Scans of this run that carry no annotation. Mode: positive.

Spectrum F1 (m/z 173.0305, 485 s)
99.0034:10 122.0194:58 132.0037:33 150.0144:100 173.0304:4

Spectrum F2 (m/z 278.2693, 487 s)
55.9349:11 169.9329:7 183.9125:14 185.9277:5 201.9227:9 203.9391:5 213.9229:100 231.9334:17 236.9387:23

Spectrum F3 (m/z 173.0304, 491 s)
99.0034:8 122.0194:53 132.0037:34 150.0144:100

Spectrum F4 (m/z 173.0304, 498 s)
99.0034:10 122.0193:53 132.0037:33 150.0144:100 173.0304:4

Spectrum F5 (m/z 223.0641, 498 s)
95.0857:5 112.9672:6 140.9615:8 149.0239:14 158.9719:15 159.0859:5 168.0912:5 176.9809:81 181.9858:14 194.9910:12 199.9967:100 223.0638:34

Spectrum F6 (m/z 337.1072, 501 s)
59.0571:1 67.0544:2 81.0699:2 95.0859:2 251.2838:2 337.1054:100

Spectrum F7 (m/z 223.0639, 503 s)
112.9667:4 140.9613:6 149.0236:13 158.9717:9 176.9808:75 181.9866:9 194.9921:10 199.9967:100 223.0638:38

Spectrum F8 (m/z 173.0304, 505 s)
99.0034:10 122.0194:54 132.0038:31 150.0144:100

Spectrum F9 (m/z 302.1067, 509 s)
53.9667:5 55.9920:5 112.0996:11 247.8947:6 279.0909:100 297.1009:68

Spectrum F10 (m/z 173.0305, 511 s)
99.0034:8 122.0194:52 132.0037:32 150.0144:100 173.0302:4

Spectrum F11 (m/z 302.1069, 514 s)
56.9593:5 65.9255:6 85.0582:5 112.0995:14 167.1851:6 279.0903:100 297.1020:55 298.7142:6

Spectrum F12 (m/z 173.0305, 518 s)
99.0034:9 122.0194:52 132.0038:31 150.0144:100 173.0302:5

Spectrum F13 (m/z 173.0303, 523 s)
99.0034:9 122.0194:50 132.0037:33 150.0144:100 173.0304:5

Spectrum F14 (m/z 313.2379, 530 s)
57.0705:15 67.0547:5 71.0859:8 81.0702:4 83.0857:7 85.1014:5 95.0857:7 98.9841:5 109.1014:4 133.1016:4 179.1434:5 277.2166:15 295.2274:24 313.2355:100

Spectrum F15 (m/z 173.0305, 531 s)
99.0034:8 122.0194:53 132.0037:32 150.0144:100 173.0305:5

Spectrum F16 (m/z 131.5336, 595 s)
88.0044:100 97.0097:72 111.0204:12 115.9643:35 116.9721:5

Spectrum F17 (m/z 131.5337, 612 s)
78.9989:5 87.0042:6 88.0044:100 97.0097:75 106.0150:5 111.0204:14 113.9639:5 115.9642:38 116.9721:5

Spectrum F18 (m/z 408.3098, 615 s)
81.0188:100 94.0265:33 108.0422:11 136.0734:12 150.0896:14 164.1049:16 178.1207:20 192.1362:14 206.1520:11 221.1750:20 236.1620:12 248.1613:9 250.1782:82 266.1729:20

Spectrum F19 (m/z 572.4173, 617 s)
64.0326:5 179.0704:11 189.0550:8 207.0657:21 225.0760:100 243.0869:13

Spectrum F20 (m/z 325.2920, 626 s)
75.0264:34 93.0368:100 116.0527:7 284.2952:51 325.2923:39

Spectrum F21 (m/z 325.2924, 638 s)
69.0704:3 75.0265:24 81.0700:3 93.0368:60 115.0576:19 116.0528:5 284.2945:7 315.2715:4 325.2928:100

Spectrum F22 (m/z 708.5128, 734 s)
57.0705:13 82.1172:4 286.8813:5 327.0789:7 383.1421:33 387.0219:5 424.1686:5 439.2041:66 439.2579:5 495.2670:100 551.3295:46 607.3948:30 655.2437:5 663.4505:23

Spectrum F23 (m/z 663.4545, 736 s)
57.0705:25 108.0998:4 137.8973:4 182.2232:4 186.2176:5 266.8047:5 327.0792:30 383.1418:67 439.2042:81 495.2664:100 551.3300:42 607.3907:22 637.5186:5

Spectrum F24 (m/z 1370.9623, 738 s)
57.0705:10 279.2388:6 383.1443:14 436.1826:6 439.2038:59 495.2667:100 551.3292:39 605.4790:6 607.3916:21 650.5616:6 663.4512:16 814.9115:6 1119.8456:7 1315.3582:7

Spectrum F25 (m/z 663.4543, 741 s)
57.0706:19 111.0349:4 147.1182:6 217.7980:4 327.0788:19 383.1411:45 407.7254:5 439.2045:60 495.2664:100 495.3331:8 551.3280:37 607.3903:21

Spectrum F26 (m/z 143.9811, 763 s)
56.9654:18 61.9283:4 70.0130:19 79.0182:100 80.0162:7 88.0233:72 89.0214:6 91.0280:12 97.0285:4 100.0330:7 102.9546:5 120.9651:27

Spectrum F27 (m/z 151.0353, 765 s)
77.9988:11 87.0042:100 96.0094:15 98.0137:24 99.0139:5 100.0245:14 105.0034:8 110.0090:4 110.0202:15 112.9668:13 113.9639:53 128.0194:37 131.9744:21

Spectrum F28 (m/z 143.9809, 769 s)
56.9654:16 70.0129:24 79.0182:100 80.0161:8 88.0233:51 91.0280:12 100.0331:6 120.9650:4

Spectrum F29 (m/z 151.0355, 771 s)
77.9989:10 87.0042:100 96.0093:14 98.0137:14 99.0139:6 100.0244:20 105.0034:9 110.0089:6 110.0201:10 112.9667:6 113.9638:59 128.0194:45 131.9744:21 146.0301:5

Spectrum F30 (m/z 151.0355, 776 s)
77.9990:11 87.0042:100 96.0096:11 98.0137:6 99.0139:6 100.0245:24 105.0034:11 110.0089:8 110.0201:9 113.9639:49 118.0348:5 128.0195:62 131.9745:18 146.0302:6

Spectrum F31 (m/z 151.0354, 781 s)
77.9988:10 82.0141:5 87.0042:100 96.0093:15 98.0137:6 100.0245:29 105.0035:14 110.0089:7 110.0201:10 113.9639:48 118.0352:5 128.0194:72 131.9744:23 146.0302:8

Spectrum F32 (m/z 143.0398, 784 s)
56.9653:10 70.0129:41 79.0181:100 88.0233:21

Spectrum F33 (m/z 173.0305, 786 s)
99.0034:8 122.0194:53 132.0038:33 150.0144:100

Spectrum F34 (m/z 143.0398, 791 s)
56.9653:9 70.0129:29 79.0181:100 88.0233:33 120.0237:5

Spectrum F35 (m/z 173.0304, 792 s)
99.0034:9 122.0194:54 132.0038:35 150.0144:100

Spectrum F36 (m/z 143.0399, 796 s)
56.9654:9 70.0130:26 79.0182:100 88.0233:40 120.0238:6

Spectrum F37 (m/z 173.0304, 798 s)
99.0034:9 122.0194:53 132.0038:34 150.0144:100

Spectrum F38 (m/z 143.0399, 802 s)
56.9654:10 70.0130:21 79.0182:100 88.0233:48 120.0238:12

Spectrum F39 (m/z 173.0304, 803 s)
99.0034:8 122.0194:52 132.0038:34 150.0144:100

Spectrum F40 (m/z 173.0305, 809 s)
99.0034:9 122.0194:54 132.0038:34 149.9408:4 150.0144:100

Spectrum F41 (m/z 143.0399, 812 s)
56.9654:11 70.0130:21 79.0182:100 88.0233:52 120.0237:15

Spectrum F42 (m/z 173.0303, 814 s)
99.0034:10 122.0194:50 132.0037:35 150.0144:100

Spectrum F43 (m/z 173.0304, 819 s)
99.0034:8 122.0194:53 132.0037:34 149.9409:5 150.0144:100

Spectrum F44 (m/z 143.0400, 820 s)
56.9654:12 70.0130:20 79.0182:100 88.0234:57 97.0078:4 120.0238:26

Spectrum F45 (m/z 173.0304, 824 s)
99.0034:9 122.0194:49 132.0038:32 149.9406:6 150.0144:100

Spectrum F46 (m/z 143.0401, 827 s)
56.9654:13 70.0130:19 79.0182:100 88.0233:61 97.0078:5 102.0132:4 120.0237:31

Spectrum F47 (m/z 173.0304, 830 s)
99.0034:8 122.0194:56 132.0038:36 149.9407:4 150.0144:100

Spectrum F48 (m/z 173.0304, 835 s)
99.0034:9 122.0194:52 132.0038:31 149.9410:4 150.0144:100

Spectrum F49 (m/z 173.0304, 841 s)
99.0035:8 122.0194:51 132.0038:32 149.9409:4 150.0145:100

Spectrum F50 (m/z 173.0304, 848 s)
99.0034:8 122.0194:50 132.0038:34 149.9409:5 150.0145:100

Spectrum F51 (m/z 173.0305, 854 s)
99.0034:9 122.0194:54 132.0038:36 149.9409:6 150.0145:100

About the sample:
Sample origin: Mus musculus
MS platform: Q Exactive
Preparation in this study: Microflow LC on a Q Exactive.
Study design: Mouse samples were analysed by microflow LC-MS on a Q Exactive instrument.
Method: microflow LC, Q Exactive
Dataset: 07192021 samples QE data
Accession: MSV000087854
